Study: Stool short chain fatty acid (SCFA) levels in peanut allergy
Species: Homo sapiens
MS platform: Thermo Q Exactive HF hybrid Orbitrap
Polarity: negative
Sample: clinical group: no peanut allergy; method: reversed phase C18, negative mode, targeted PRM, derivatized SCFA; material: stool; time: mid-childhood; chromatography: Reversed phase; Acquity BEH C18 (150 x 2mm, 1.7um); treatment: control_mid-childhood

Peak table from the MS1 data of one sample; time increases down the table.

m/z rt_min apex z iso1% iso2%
225.1071 4.02 2.6e6 1 10 -
245.1605 4.02 9.1e5 1 12 -
239.1228 4.02 8.0e5 - - -
215.0096 4.02 7.2e5 - - -
233.1546 4.02 1.4e5 1 17 -
244.1543 4.02 1.2e5 - - -
162.0189 4.02 1.1e5 - - -
171.0193 4.02 5.4e4 - - -
339.1003 4.02 3.5e4 - - -
197.0754 4.02 1.0e6 1 8 -
213.1038 4.02 9.7e5 1 9 -
194.0566 4.02 6.8e5 1 9 -
222.0883 4.02 2.8e5 1 16 -
208.0724 4.02 2.3e5 1 11 -
236.1040 4.02 1.9e5 1 13 -
180.0408 4.02 1.7e5 - - -
212.0976 4.02 3.1e4 - - -
226.1042 4.03 2.8e4 - - -
336.8591 4.04 1.2e5 1 14 -
308.8640 4.04 4.7e4 - - -
321.8723 4.04 4.5e4 - - -
404.8463 4.04 3.2e4 - - -
386.8415 4.04 3.0e4 - - -
184.9153 4.05 3.8e5 - - -
307.8562 4.05 3.6e5 1 3 -
290.8539 4.05 2.5e5 1 14 -
216.8534 4.05 2.5e5 - - -
338.8591 4.05 1.3e5 - - -
375.8436 4.05 1.2e5 - - -
196.8846 4.05 1.2e5 - - -
257.8566 4.05 9.6e4 - - -
358.8414 4.05 9.0e4 - - -
256.8465 4.05 8.6e4 - - -
252.9034 4.05 8.3e4 - - -
257.9087 4.05 7.8e4 - - -
174.8864 4.05 6.9e4 - - -
196.8941 4.05 6.2e4 - - -
294.8307 4.05 5.4e4 1 24 -
217.8536 4.05 5.2e4 - - -
305.8609 4.05 5.2e4 - - -
310.8645 4.05 5.0e4 - - -
340.8546 4.05 4.5e4 - - -
297.8272 4.05 4.4e4 - - -
406.8468 4.05 4.3e4 - - -
185.9155 4.05 4.1e4 - - -
325.8442 4.05 2.9e4 - - -
288.8590 4.05 2.8e4 - - -
214.8590 4.05 2.8e4 - - -
388.8419 4.05 2.8e4 - - -
194.9052 4.05 2.7e4 - - -
357.8388 4.05 2.7e4 - - -
348.8123 4.05 2.7e4 - - -
236.8777 4.05 2.7e4 - - -
261.8511 4.06 3.2e5 - - -
173.9255 4.06 2.8e5 - - -
212.9105 4.06 2.2e5 - - -
241.9135 4.06 1.4e5 - - -
329.8386 4.06 9.6e4 - - -
163.8966 4.06 9.2e4 - - -
218.8535 4.06 8.8e4 - - -
283.8560 4.06 6.5e4 - - -
264.8594 4.06 6.4e4 - - -
246.8863 4.06 6.0e4 - - -
311.8336 4.06 6.0e4 - - -
231.8847 4.06 5.0e4 - - -
213.9183 4.06 4.9e4 - - -
189.9206 4.06 4.9e4 - - -
307.8750 4.06 4.8e4 - - -
262.8512 4.06 4.6e4 - - -
378.7788 4.06 4.3e4 - - -
259.8560 4.06 4.2e4 - - -
255.8611 4.06 3.8e4 - - -
332.8469 4.06 3.8e4 - - -
220.8489 4.06 3.7e4 - - -
443.8310 4.06 3.4e4 - - -
309.9012 4.06 3.2e4 - - -
379.8210 4.06 3.2e4 - - -
174.9256 4.06 3.2e4 - - -
193.9262 4.06 2.9e4 - - -
233.8560 4.06 2.8e4 - - -
455.7870 4.06 2.7e4 - - -
189.8504 4.06 2.7e4 - - -
165.8936 4.06 2.7e4 - - -
189.9310 4.07 1.9e5 - - -
205.9355 4.07 1.6e5 - - -
196.9214 4.07 7.8e4 - - -
208.9312 4.07 5.8e4 - - -
257.9190 4.07 4.8e4 - - -
187.8730 4.07 4.4e4 - - -
198.8848 4.07 3.4e4 - - -
306.8593 4.07 3.3e4 - - -
266.8548 4.07 3.2e4 - - -
192.9283 4.08 1.2e6 1 3 40
260.9164 4.08 4.2e5 1 5 42
309.8566 4.08 2.4e5 - - -
203.9364 4.08 1.5e5 - - -
182.8994 4.08 8.5e4 - - -
199.8990 4.08 6.2e4 - - -
342.8552 4.08 5.2e4 - - -
322.8869 4.08 4.8e4 - - -
334.8807 4.08 4.0e4 - - -
184.8946 4.08 3.2e4 - - -
251.8221 4.08 2.8e4 - - -
215.8682 4.08 1.6e5 - - -
377.8440 4.08 9.7e4 - - -
355.8622 4.08 9.5e4 - - -
311.8520 4.08 9.2e4 - - -
323.8728 4.08 4.0e4 - - -
387.8342 4.08 3.5e4 - - -
328.9039 4.09 1.3e5 - - -
324.8589 4.09 1.0e5 - - -
265.8900 4.09 7.4e4 - - -
340.8596 4.09 7.1e4 - - -
250.8875 4.09 5.7e4 - - -
330.8994 4.09 5.5e4 - - -
424.8185 4.09 5.0e4 - - -
392.8465 4.09 4.7e4 - - -
379.8395 4.09 3.9e4 - - -
357.8575 4.09 3.8e4 - - -
278.8534 4.09 3.2e4 - - -
299.8279 4.09 3.0e4 - - -
197.9019 4.10 1.8e5 - - -
352.8721 4.10 6.1e4 - - -
348.8593 4.10 5.9e4 - - -
445.8317 4.10 3.8e4 - - -
396.8913 4.10 3.6e4 - - -
224.9212 4.10 3.4e4 - - -
420.8415 4.11 1.3e5 - - -
342.8250 4.11 4.2e4 - - -
352.8539 4.11 4.3e5 1 5 3
275.9187 4.11 2.7e5 - - -
227.8942 4.11 1.0e5 - - -
252.9163 4.11 5.9e4 - - -
320.8644 4.11 4.3e4 - - -
416.8469 4.11 4.1e4 - - -
488.8289 4.11 3.9e4 - - -
189.8701 4.11 2.8e4 - - -
179.9356 4.12 1.7e5 - - -
241.8919 4.12 1.1e5 - - -
356.8308 4.12 9.2e4 - - -
335.8912 4.12 6.9e4 - - -
343.9062 4.12 5.8e4 - - -
209.8334 4.12 4.7e4 - - -
366.8699 4.12 3.9e4 - - -
358.8199 4.12 3.7e4 - - -
301.9184 4.12 3.5e4 - - -
420.8597 4.12 3.4e4 - - -
277.8769 4.12 3.0e4 - - -
314.8507 4.12 2.7e4 - - -
235.9259 4.12 3.3e6 1 2 2
207.9308 4.12 2.5e6 1 4 1
285.9087 4.12 4.8e5 1 4 5
303.9137 4.12 4.6e5 - - -
281.9501 4.12 4.3e5 - - -
225.8971 4.12 3.1e5 - - -
233.9307 4.12 2.3e5 - - -
239.9029 4.12 1.4e5 - - -
217.8652 4.12 9.3e4 - - -
365.8834 4.12 4.9e4 - - -
325.9012 4.12 4.7e4 - - -
209.9186 4.12 4.2e4 - - -
273.9185 4.12 3.7e4 - - -
286.9083 4.12 3.5e4 - - -
257.9137 4.12 1.3e5 - - -
247.9237 4.12 8.2e4 - - -
309.8796 4.12 4.6e4 - - -
279.9548 4.12 2.9e4 - - -
163.9405 4.12 2.7e4 - - -
353.8961 4.13 1.4e5 - - -
271.9213 4.13 9.0e4 - - -
350.8585 4.13 5.9e4 - - -
331.9326 4.15 9.8e4 - - -
233.9467 4.15 4.9e4 - - -
371.9011 4.15 1.8e5 - - -
236.9293 4.15 1.5e5 - - -
253.9551 4.15 8.9e4 - - -
285.8531 4.15 4.6e4 - - -
273.8273 4.15 3.5e4 - - -
309.8702 4.16 3.3e4 - - -
232.0033 4.16 2.0e5 - - -
241.8824 4.16 1.0e5 - - -
283.9134 4.16 3.5e4 - - -
291.8652 4.16 2.8e4 - - -
205.8393 4.16 1.4e5 - - -
275.8798 4.16 8.5e4 - - -
349.9376 4.16 7.7e4 - - -
293.8850 4.16 4.3e4 - - -
197.8074 4.16 3.3e4 - - -
275.8242 4.16 3.3e4 - - -
307.8907 4.16 3.1e4 - - -
399.9200 4.16 2.9e4 - - -
327.9740 4.17 4.4e4 - - -
235.9908 4.18 2.6e4 - - -
282.9498 4.21 2.7e4 - - -
207.8364 4.21 1.4e5 - - -
421.8838 4.24 5.0e4 - - -
361.8725 4.25 3.7e4 - - -
343.8672 4.25 3.0e4 - - -
406.2575 4.29 3.6e4 - - -
439.8887 4.33 3.9e4 - - -
154.9273 4.33 3.5e4 - - -
215.0095 4.34 8.9e4 - - -
375.8780 4.37 2.8e4 - - -
226.9782 4.51 3.9e5 1 5 -
157.0110 4.55 9.6e4 - - -
215.0095 4.60 9.2e4 1 9 -
438.2296 4.60 2.7e4 1 23 -
292.0690 4.62 3.0e4 - - -
470.2523 4.63 4.2e4 1 31 -
232.9146 4.65 3.2e4 - - -
254.0974 4.75 2.7e4 - - -
251.0785 4.76 2.8e4 - - -
210.0516 4.76 8.0e4 - - -
229.9875 4.81 3.2e4 - - -
215.0095 4.82 5.9e4 - - -
224.0674 4.84 5.3e4 1 11 -
197.9627 5.02 1.2e5 - - -
210.8836 5.18 9.2e4 - - -
212.8816 5.18 4.8e4 - - -
232.7638 5.18 3.9e4 - - -
359.9695 5.19 4.5e4 - - -
263.0786 5.20 4.9e6 1 12 1
377.0717 5.20 5.5e5 1 13 1
331.0662 5.20 4.7e5 1 13 1
299.0553 5.20 1.1e5 1 15 34
326.0744 5.20 8.7e4 1 13 -
408.0013 5.20 8.2e4 1 12 -
264.0761 5.20 6.4e4 1 11 8
360.9776 5.20 6.1e4 1 13 70
475.9887 5.20 3.9e4 1 14 -
361.0557 5.20 3.3e4 1 12 -
467.0410 5.20 2.8e4 1 13 -
399.0536 5.21 1.0e5 1 14 -
321.0373 5.21 5.8e4 1 10 29
361.0463 5.21 4.4e4 - - -
393.0369 5.21 3.7e4 1 15 -
361.9673 5.21 3.2e4 - - -
420.2732 5.23 3.1e4 1 21 -
232.9147 5.25 4.5e4 - - -
420.2734 5.35 1.5e5 1 21 2
268.1133 5.39 1.3e5 1 12 -
382.1063 5.39 8.1e4 1 13 -
265.0944 5.40 5.1e4 1 13 -
379.0874 5.40 3.2e4 1 16 -
290.0534 5.43 4.1e4 1 14 -
292.0554 5.50 8.1e4 1 10 -
224.0675 5.50 1.4e6 1 10 1
338.0609 5.50 3.2e5 1 13 1
320.9584 5.50 4.1e4 - - -
287.0635 5.50 3.7e4 - - -
322.9562 5.50 2.8e4 - - -
260.0445 5.51 4.1e4 - - -
180.0408 5.56 1.1e6 1 8 -
278.9300 5.56 2.8e4 - - -
294.0346 5.57 2.3e5 - - -
276.9322 5.57 4.6e4 - - -
216.0178 5.57 2.8e4 - - -
248.0289 5.58 2.6e4 1 15 -
238.0831 5.60 4.0e4 1 10 -
252.0626 5.62 2.7e5 1 12 -
320.0501 5.62 3.6e4 - - -
268.0941 5.68 4.1e4 1 12 -
164.9467 5.71 1.1e5 - - -
270.1258 5.72 3.8e4 - - -
197.0247 5.74 2.1e5 - - -
311.0690 5.75 3.0e6 1 12 -
303.9955 5.75 4.8e4 - - -
230.7661 5.75 3.4e4 - - -
234.7614 5.75 2.9e4 - - -
293.9668 5.75 1.8e5 - - -
431.1360 5.75 4.3e4 - - -
296.9722 5.75 4.0e4 - - -
312.0664 5.75 3.9e4 - - -
305.0035 5.75 3.3e4 - - -
261.0750 5.75 3.2e4 - - -
477.9735 5.75 2.8e4 - - -
198.0726 5.76 4.4e5 1 8 -
153.0518 5.76 7.8e4 - - -
287.1078 5.76 5.3e4 1 16 -
410.9893 5.76 2.7e4 - - -
234.0494 5.76 2.7e4 - - -
341.9984 5.76 1.6e5 1 11 -
295.0528 5.76 9.6e4 - - -
260.0717 5.77 3.7e5 - - -
295.9644 5.77 1.1e5 - - -
154.0692 5.77 5.0e4 - - -
299.0012 5.77 4.7e4 - - -
331.9698 5.77 3.3e4 - - -
197.0752 5.78 4.2e7 1 8 1
233.0524 5.78 1.8e6 1 10 34
243.0813 5.78 4.5e5 1 10 -
196.0693 5.78 4.1e5 - - -
409.9861 5.78 1.8e5 - - -
395.1593 5.78 1.5e5 1 18 -
164.9467 5.78 1.4e5 - - -
195.0538 5.78 1.4e5 1 10 -
153.0519 5.78 8.6e4 - - -
294.9744 5.78 6.3e4 - - -
265.0635 5.78 1.6e5 - - -
257.0528 5.78 1.2e5 - - -
392.1407 5.78 8.1e4 1 29 -
295.0434 5.78 6.2e4 - - -
338.9795 5.78 5.8e4 - - -
406.9672 5.78 5.6e4 - - -
262.0446 5.78 5.4e4 - - -
313.0730 5.78 3.7e4 - - -
428.1172 5.78 2.8e4 - - -
309.0535 5.79 1.2e5 1 8 -
168.9886 5.79 6.6e4 - - -
310.0626 5.79 3.5e4 - - -
194.0568 5.79 1.3e7 1 9 1
230.0336 5.79 5.0e5 1 10 34
178.0251 5.79 6.8e4 - - -
327.1392 5.79 3.3e4 - - -
151.0503 5.79 3.1e4 - - -
240.0625 5.80 1.2e5 1 11 -
285.0923 5.80 4.6e4 - - -
152.0456 5.80 4.1e4 - - -
322.0627 5.80 3.3e4 - - -
153.0629 5.80 3.2e4 - - -
155.8732 5.80 3.0e4 - - -
308.0502 5.80 9.4e5 - - -
398.0819 5.80 1.6e5 1 13 -
190.9279 5.80 1.6e5 - - -
164.9562 5.80 1.5e5 - - -
292.9458 5.80 4.0e4 - - -
292.0343 5.80 2.9e4 - - -
330.0945 5.81 5.8e5 1 15 -
197.0268 5.81 2.6e5 - - -
206.0566 5.81 2.0e5 1 12 -
170.9434 5.81 6.0e4 - - -
347.0846 5.81 3.0e4 - - -
284.0890 5.81 2.4e5 - - -
320.0656 5.81 1.1e5 - - -
164.0457 5.81 3.5e4 - - -
212.9788 5.82 1.0e5 - - -
215.0093 5.82 6.0e4 - - -
290.9480 5.82 7.1e4 1 11 -
197.0427 5.83 4.0e4 - - -
454.2576 5.83 1.2e5 1 23 -
266.0671 5.83 3.1e4 - - -
220.0612 5.83 6.8e4 1 13 -
197.0248 5.84 7.8e4 - - -
401.1710 5.85 2.6e4 - - -
305.0643 5.90 3.7e4 - - -
197.9226 5.90 3.2e4 - - -
164.9467 5.92 1.0e5 - - -
170.9435 5.99 6.1e4 - - -
398.0819 6.07 4.5e4 - - -
284.0890 6.08 5.6e4 1 11 -
266.0784 6.12 3.6e4 1 15 -
233.9536 6.13 1.4e5 1 7 9
353.1469 6.16 4.5e4 1 17 -
154.0137 6.17 5.7e4 - - -
344.1100 6.21 2.7e4 1 16 -
321.1140 6.21 2.9e4 1 15 -
257.0680 6.27 2.5e5 1 13 -
371.0610 6.27 9.0e4 1 19 -
353.9588 6.27 5.7e4 1 10 74
294.1289 6.33 4.3e4 1 14 -
284.1414 6.34 1.6e5 1 15 -
398.1342 6.34 9.6e4 1 15 -
287.0787 6.35 9.2e4 1 16 -
401.0716 6.35 5.6e4 1 16 -
197.9627 6.42 1.4e5 - - -
171.0655 6.48 3.0e4 - - -
360.9536 6.50 2.7e4 - - -
264.0627 6.51 1.8e5 1 14 -
378.0557 6.51 6.0e4 1 16 -
298.1045 6.56 2.8e4 - - -
412.0977 6.57 3.7e4 1 17 -
238.0831 6.63 6.7e4 1 12 -
280.0940 6.66 7.8e4 1 13 -
432.2367 6.70 3.9e4 1 25 -
386.2314 6.70 2.7e4 1 20 -
234.0520 6.72 7.0e4 1 12 -
382.0870 6.75 2.3e5 1 15 -
314.0996 6.75 1.8e5 1 15 -
268.0941 6.75 1.4e5 1 12 -
304.0707 6.75 4.7e4 1 12 33
178.0615 6.75 3.2e4 1 10 -
331.0897 6.75 3.1e4 1 13 -
187.0970 6.78 8.5e4 - - -
282.1288 6.81 6.6e4 1 13 -
396.1217 6.81 3.1e4 1 16 -
206.0568 6.87 1.6e5 - - -
213.1575 6.87 4.3e4 - - -
325.1176 6.90 3.3e4 - - -
213.0477 6.90 3.2e5 - - -
347.9979 6.91 4.0e4 - - -
317.0248 6.91 3.0e4 - - -
313.9902 6.92 3.7e4 - - -
321.0315 6.92 3.6e4 - - -
322.0220 6.92 2.8e4 - - -
281.0917 6.92 2.3e5 1 12 -
311.9928 6.92 1.5e5 - - -
198.9358 6.92 1.2e5 - - -
463.1927 6.92 9.9e4 1 28 -
311.0812 6.92 8.2e4 - - -
311.0028 6.92 7.7e4 1 11 -
